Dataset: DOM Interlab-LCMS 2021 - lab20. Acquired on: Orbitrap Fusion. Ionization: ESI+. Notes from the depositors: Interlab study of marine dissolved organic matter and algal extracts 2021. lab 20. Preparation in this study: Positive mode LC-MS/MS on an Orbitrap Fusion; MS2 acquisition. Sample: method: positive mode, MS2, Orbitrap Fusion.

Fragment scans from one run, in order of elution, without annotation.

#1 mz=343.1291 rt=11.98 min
{"masses": [147.1059, 201.1753, 243.0302, 292.7960, 302.0765, 330.0392, 343.1286], "heights": [0.18, 0.30, 0.32, 0.39, 0.55, 0.27, 1.00]}

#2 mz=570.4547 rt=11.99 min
{"masses": [133.0848, 148.0205, 148.0268, 148.0326, 148.0394, 148.0451, 148.0512, 177.1108, 283.1722, 327.1981, 371.2243, 524.3765, 553.4283, 570.4543], "heights": [0.59, 0.07, 0.10, 0.15, 0.12, 0.09, 0.05, 0.28, 0.09, 0.07, 1.00, 0.05, 0.06, 0.25]}

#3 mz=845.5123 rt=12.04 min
{"masses": [335.2151, 497.3051, 553.2925, 673.4999, 683.4294, 695.4288, 791.5223, 809.5331, 845.5093], "heights": [0.02, 0.22, 0.06, 0.03, 0.13, 0.09, 0.06, 0.57, 1.00]}

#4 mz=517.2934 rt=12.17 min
{"masses": [175.9735, 193.9836, 216.9995, 244.0353, 285.0628, 311.0905, 312.0974, 517.2920], "heights": [0.03, 0.01, 0.02, 0.12, 0.01, 0.01, 0.01, 1.00]}

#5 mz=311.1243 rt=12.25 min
{"masses": [122.1098, 135.1157, 142.9371, 168.0025, 180.8845, 270.2766, 311.1251], "heights": [0.10, 0.10, 0.75, 0.17, 0.11, 0.30, 1.00]}

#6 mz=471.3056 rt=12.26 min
{"masses": [136.8208, 171.8827, 235.8832, 261.9049, 343.1289, 351.4126, 404.8896, 426.4420, 429.8816, 430.0946, 471.2989], "heights": [0.01, 0.01, 0.01, 0.01, 0.01, 0.01, 0.01, 0.01, 0.01, 0.02, 1.00]}

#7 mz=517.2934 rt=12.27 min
{"masses": [175.9734, 193.9834, 216.9992, 218.0022, 243.0277, 244.0353, 285.0617, 298.7482, 311.0883, 311.1226, 312.0964, 314.2749, 488.2051, 517.2921], "heights": [0.02, 0.01, 0.02, 0.01, 0.01, 0.13, 0.01, 0.01, 0.01, 0.01, 0.01, 0.01, 0.01, 1.00]}

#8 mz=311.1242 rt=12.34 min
{"masses": [139.1072, 142.9373, 208.2115, 213.7729, 218.8768, 260.7455, 270.2767, 298.8185, 299.0958, 306.9866, 311.1256], "heights": [0.10, 0.99, 0.17, 0.16, 0.19, 0.18, 0.27, 0.16, 0.18, 0.18, 1.00]}

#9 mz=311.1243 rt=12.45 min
{"masses": [121.1215, 142.9372, 270.2766, 270.7167, 286.1633, 303.3154, 311.1260], "heights": [0.08, 0.78, 0.24, 0.19, 0.19, 0.19, 1.00]}

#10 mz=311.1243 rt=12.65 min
{"masses": [132.9013, 137.9364, 140.0390, 142.9372, 160.0959, 167.0399, 176.1048, 183.8821, 220.1035, 231.1297, 298.7942, 304.9093, 311.1241], "heights": [0.16, 0.19, 0.17, 0.88, 0.35, 0.18, 0.35, 0.31, 0.18, 0.35, 0.31, 0.39, 1.00]}

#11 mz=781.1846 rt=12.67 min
{"masses": [181.1501, 194.1176, 274.7293, 356.1515, 383.2358, 446.7954, 510.2881, 559.0461, 599.4794, 682.7706, 713.4963, 721.4597, 751.8687, 781.1827], "heights": [0.03, 0.03, 0.04, 0.03, 0.03, 0.03, 0.03, 0.03, 0.03, 0.03, 0.06, 0.03, 0.03, 1.00]}

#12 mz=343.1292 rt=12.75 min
{"masses": [121.1609, 124.0351, 159.0497, 177.0888, 191.7841, 201.0893, 210.7719, 247.8055, 247.8905, 279.2283, 282.0164, 299.8257, 335.8921, 343.1294], "heights": [0.10, 0.11, 0.12, 0.14, 0.12, 0.23, 0.21, 0.22, 0.21, 0.23, 0.22, 0.21, 0.22, 1.00]}

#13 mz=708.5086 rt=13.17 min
{"masses": [383.1375, 439.1999, 495.2620, 551.3244, 607.3868, 663.4492, 708.5046], "heights": [0.07, 0.30, 1.00, 0.65, 0.62, 0.86, 0.08]}

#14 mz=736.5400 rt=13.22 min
{"masses": [325.9039, 349.2740, 383.1373, 432.4910, 436.3836, 439.1996, 470.0938, 495.2623, 551.3250, 551.9958, 581.0148, 607.3855, 663.4490, 710.1464], "heights": [0.10, 0.10, 0.10, 0.09, 0.09, 0.37, 0.09, 0.94, 0.75, 0.09, 0.09, 0.71, 1.00, 0.09]}

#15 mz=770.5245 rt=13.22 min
{"masses": [148.0268, 148.0325, 148.0392, 148.0451, 383.1381, 439.1996, 495.2619, 551.3242, 607.3857, 663.4490, 685.4324], "heights": [0.05, 0.08, 0.07, 0.06, 0.04, 0.39, 1.00, 0.71, 0.64, 0.84, 0.17]}

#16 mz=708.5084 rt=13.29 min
{"masses": [383.1374, 439.1997, 495.2619, 551.3242, 607.3865, 663.4490, 708.5054], "heights": [0.06, 0.31, 1.00, 0.70, 0.68, 0.97, 0.08]}

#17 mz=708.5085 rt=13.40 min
{"masses": [383.1372, 439.1998, 495.2618, 551.3240, 607.3867, 663.4487, 667.5721, 708.5015], "heights": [0.09, 0.32, 1.00, 0.69, 0.68, 0.94, 0.10, 0.11]}

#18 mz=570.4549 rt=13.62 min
{"masses": [133.0848, 177.1104, 221.1356, 314.2070, 338.1790, 341.1792, 349.0691, 371.2245, 453.3032, 484.1522, 484.4534, 498.5011, 544.5330, 570.4543], "heights": [0.61, 0.29, 0.04, 0.04, 0.05, 0.05, 0.05, 1.00, 0.05, 0.05, 0.05, 0.04, 0.04, 0.16]}

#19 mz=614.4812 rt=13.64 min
{"masses": [133.0847, 148.0230, 148.0290, 148.0348, 148.0412, 148.0469, 148.0528, 177.1108, 221.1370, 231.7573, 371.2252, 415.2503, 611.0883, 614.4796], "heights": [0.83, 0.13, 0.15, 0.32, 0.17, 0.16, 0.12, 0.31, 0.10, 0.09, 0.08, 1.00, 0.08, 0.30]}

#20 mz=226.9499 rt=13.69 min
{"masses": [121.0999, 124.9185, 135.0987, 157.8836, 158.9624, 167.1291, 185.1055, 209.1629, 216.2391, 221.8413], "heights": [0.09, 0.08, 0.10, 0.16, 1.00, 0.10, 0.36, 0.27, 0.19, 0.19]}

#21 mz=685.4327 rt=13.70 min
{"masses": [148.0219, 148.0282, 148.0337, 148.0404, 148.0458, 148.0521, 226.9495, 275.0065, 359.0257, 360.0260, 429.0858, 430.0861, 627.2756, 685.4313], "heights": [0.05, 0.05, 0.12, 0.08, 0.06, 0.05, 0.03, 0.03, 0.06, 0.05, 0.04, 0.12, 0.04, 1.00]}

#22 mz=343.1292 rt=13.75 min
{"masses": [135.9943, 151.1540, 186.8207, 187.9333, 188.8549, 191.2089, 295.8637, 296.3306, 301.0711, 302.0748, 343.1281], "heights": [0.10, 0.10, 0.20, 0.12, 0.18, 0.12, 0.21, 0.20, 0.26, 0.25, 1.00]}

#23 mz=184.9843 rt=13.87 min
{"masses": [125.9711, 139.9867, 140.9944, 143.9796, 161.9681, 167.0113, 181.0128, 182.0207, 184.9838], "heights": [0.07, 0.56, 1.00, 0.42, 0.08, 0.08, 0.05, 0.12, 0.25]}

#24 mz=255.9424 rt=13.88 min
{"masses": [132.9016, 158.9263, 176.9368, 186.9210, 194.9472, 199.9525, 204.9092, 204.9315, 214.9163, 222.9419, 227.9470, 232.9261, 250.9364, 255.9418], "heights": [0.44, 0.65, 0.81, 0.14, 0.17, 0.56, 0.15, 0.38, 0.14, 0.16, 0.41, 0.74, 0.30, 1.00]}

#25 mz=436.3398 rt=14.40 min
{"masses": [148.0205, 148.0263, 148.0317, 148.0382, 148.0437, 148.0493, 148.0548, 149.0220, 167.0323, 220.8652, 258.9920, 298.9198, 310.8260, 329.1261], "heights": [0.09, 0.14, 0.17, 0.21, 0.15, 0.11, 0.08, 1.00, 0.24, 0.07, 0.07, 0.07, 0.07, 0.07]}

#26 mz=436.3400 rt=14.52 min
{"masses": [149.0220, 158.0106, 167.0321, 210.9481, 275.9075, 307.6634, 339.6825, 370.0290, 380.9527, 393.6649, 417.0569], "heights": [1.00, 0.06, 0.20, 0.07, 0.06, 0.06, 0.06, 0.06, 0.05, 0.06, 0.06]}

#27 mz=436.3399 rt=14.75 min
{"masses": [149.0220, 167.0324, 204.2172, 239.9573, 279.1560, 323.3417, 337.7076, 343.0417, 366.4127], "heights": [1.00, 0.24, 0.06, 0.05, 0.07, 0.06, 0.06, 0.05, 0.06]}

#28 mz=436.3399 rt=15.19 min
{"masses": [148.0201, 148.0255, 148.0307, 148.0368, 148.0422, 148.0479, 149.0220, 167.0323, 199.8374, 248.0335, 323.2716, 342.2596, 342.9218, 367.8767], "heights": [0.07, 0.10, 0.08, 0.26, 0.11, 0.11, 1.00, 0.19, 0.06, 0.07, 0.06, 0.07, 0.06, 0.06]}

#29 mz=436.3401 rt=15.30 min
{"masses": [149.0220, 167.0323, 169.1414, 178.9074, 243.0708, 290.9403, 302.1761, 316.2134, 340.2878, 357.3296, 375.8858, 416.2905], "heights": [1.00, 0.17, 0.05, 0.04, 0.04, 0.05, 0.05, 0.05, 0.05, 0.05, 0.05, 0.06]}

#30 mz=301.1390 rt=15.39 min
{"masses": [146.9933, 148.9745, 169.0998, 185.1309, 197.1307, 199.1099, 201.0904, 236.8758, 236.9190, 241.1561, 244.9215, 266.8201, 272.9211, 301.1386], "heights": [0.07, 0.05, 0.11, 0.10, 0.11, 0.09, 0.11, 0.10, 0.13, 0.06, 0.12, 0.09, 0.11, 1.00]}

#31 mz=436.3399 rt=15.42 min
{"masses": [148.0190, 148.0242, 148.0299, 148.0355, 148.0412, 148.0468, 148.0521, 149.0220, 167.0324, 222.0513, 241.8591, 273.3217, 316.9099, 418.4550], "heights": [0.08, 0.10, 0.09, 0.21, 0.10, 0.09, 0.08, 1.00, 0.17, 0.05, 0.06, 0.05, 0.06, 0.06]}

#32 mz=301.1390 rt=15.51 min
{"masses": [148.0197, 148.0251, 148.0303, 148.0363, 148.0417, 148.0472, 157.0999, 194.0437, 203.0215, 210.9872, 236.9195, 255.1354, 257.9078, 301.1389], "heights": [0.12, 0.17, 0.13, 0.38, 0.14, 0.15, 0.12, 0.10, 0.13, 0.11, 0.11, 0.12, 0.10, 1.00]}

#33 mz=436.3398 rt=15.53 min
{"masses": [148.0208, 148.0263, 148.0313, 148.0376, 148.0427, 148.0482, 149.0219, 167.0323, 242.2000, 243.1856, 286.7289, 408.1290, 409.1729, 412.8565], "heights": [0.10, 0.12, 0.12, 0.19, 0.13, 0.11, 1.00, 0.19, 0.07, 0.06, 0.06, 0.08, 0.06, 0.07]}

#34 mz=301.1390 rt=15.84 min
{"masses": [135.0791, 147.1207, 150.1728, 158.9497, 199.1095, 213.1243, 236.9187, 244.9209, 254.8870, 255.1360, 270.0234, 283.1671, 301.1388], "heights": [0.10, 0.05, 0.05, 0.04, 0.08, 0.09, 0.15, 0.13, 0.08, 0.13, 0.09, 0.09, 1.00]}

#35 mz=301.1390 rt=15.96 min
{"masses": [135.1155, 148.1883, 183.1147, 199.1097, 221.1933, 236.8745, 254.8848, 301.1386], "heights": [0.05, 0.05, 0.05, 0.10, 0.07, 0.11, 0.09, 1.00]}

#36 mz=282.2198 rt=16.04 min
{"masses": [121.1442, 121.8997, 121.9934, 134.0954, 151.0541, 186.9502, 210.1253, 211.0662, 211.1321, 214.2688, 227.1490, 245.7579, 264.1210, 282.2190], "heights": [0.01, 0.01, 0.01, 0.11, 0.01, 0.01, 0.02, 0.01, 0.04, 0.01, 0.01, 0.01, 0.01, 1.00]}

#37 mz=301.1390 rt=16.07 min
{"masses": [137.8464, 149.0942, 163.0733, 211.9171, 223.1102, 224.9620, 236.9196, 244.9209, 246.1762, 254.9292, 259.9369, 280.6987, 301.1386], "heights": [0.09, 0.05, 0.09, 0.10, 0.09, 0.09, 0.15, 0.09, 0.08, 0.13, 0.09, 0.09, 1.00]}

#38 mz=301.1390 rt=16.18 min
{"masses": [131.1532, 133.0999, 142.8978, 158.8015, 193.8289, 208.8808, 220.7817, 228.9743, 236.9202, 237.0036, 241.1205, 254.8839, 276.2331, 301.1387], "heights": [0.05, 0.05, 0.05, 0.08, 0.05, 0.10, 0.05, 0.08, 0.14, 0.10, 0.10, 0.10, 0.08, 1.00]}

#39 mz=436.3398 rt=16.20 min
{"masses": [149.0220, 167.0323, 200.9646, 206.9924, 236.2077, 236.7292, 251.1896, 280.9842, 349.2198, 357.2311, 361.8030], "heights": [1.00, 0.17, 0.06, 0.07, 0.05, 0.07, 0.07, 0.06, 0.06, 0.07, 0.07]}

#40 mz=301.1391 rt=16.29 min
{"masses": [133.0997, 163.0659, 163.0739, 173.1305, 187.1107, 195.1158, 197.9148, 220.0443, 236.9200, 237.0028, 245.1116, 249.0762, 265.9627, 301.1384], "heights": [0.05, 0.04, 0.10, 0.08, 0.05, 0.08, 0.08, 0.08, 0.10, 0.08, 0.07, 0.07, 0.08, 1.00]}

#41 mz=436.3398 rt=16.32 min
{"masses": [149.0220, 167.0323, 320.2050, 396.1237, 397.1193], "heights": [1.00, 0.17, 0.06, 0.05, 0.05]}

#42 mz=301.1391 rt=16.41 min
{"masses": [149.1311, 187.1104, 189.0888, 191.1044, 191.1777, 199.1105, 203.0200, 208.2561, 223.1088, 236.9189, 254.9271, 266.9571, 283.1680, 301.1387], "heights": [0.09, 0.09, 0.08, 0.07, 0.07, 0.08, 0.08, 0.07, 0.08, 0.14, 0.07, 0.08, 0.10, 1.00]}

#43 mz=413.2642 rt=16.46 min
{"masses": [148.0199, 148.0251, 148.0300, 148.0361, 148.0415, 148.0467, 148.0522, 187.8195, 301.1381, 368.9700, 371.8896, 385.7024, 408.2857, 413.2625], "heights": [0.05, 0.08, 0.08, 0.19, 0.07, 0.09, 0.07, 0.05, 0.16, 0.06, 0.06, 0.05, 0.05, 1.00]}

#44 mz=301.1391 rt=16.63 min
{"masses": [151.0211, 159.0790, 173.2010, 188.8169, 236.9190, 244.9209, 252.9226, 254.8857, 263.2072, 265.1003, 265.1579, 280.7756, 294.8853, 301.1388], "heights": [0.07, 0.07, 0.07, 0.07, 0.09, 0.07, 0.08, 0.11, 0.07, 0.09, 0.07, 0.08, 0.09, 1.00]}

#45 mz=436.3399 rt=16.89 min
{"masses": [149.0219, 167.0323, 191.2181, 217.9174, 247.8264, 252.8882, 329.7220, 358.9403, 366.3963, 382.8202, 397.9664, 431.5126], "heights": [1.00, 0.14, 0.04, 0.06, 0.06, 0.05, 0.06, 0.06, 0.06, 0.05, 0.06, 0.06]}

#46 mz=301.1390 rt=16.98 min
{"masses": [131.0847, 157.9837, 173.0924, 199.1097, 214.9749, 220.0950, 222.1203, 226.8710, 236.9194, 278.9459, 283.0291, 285.2675, 296.3515, 301.1386], "heights": [0.05, 0.05, 0.06, 0.05, 0.06, 0.07, 0.09, 0.05, 0.15, 0.09, 0.10, 0.08, 0.08, 1.00]}
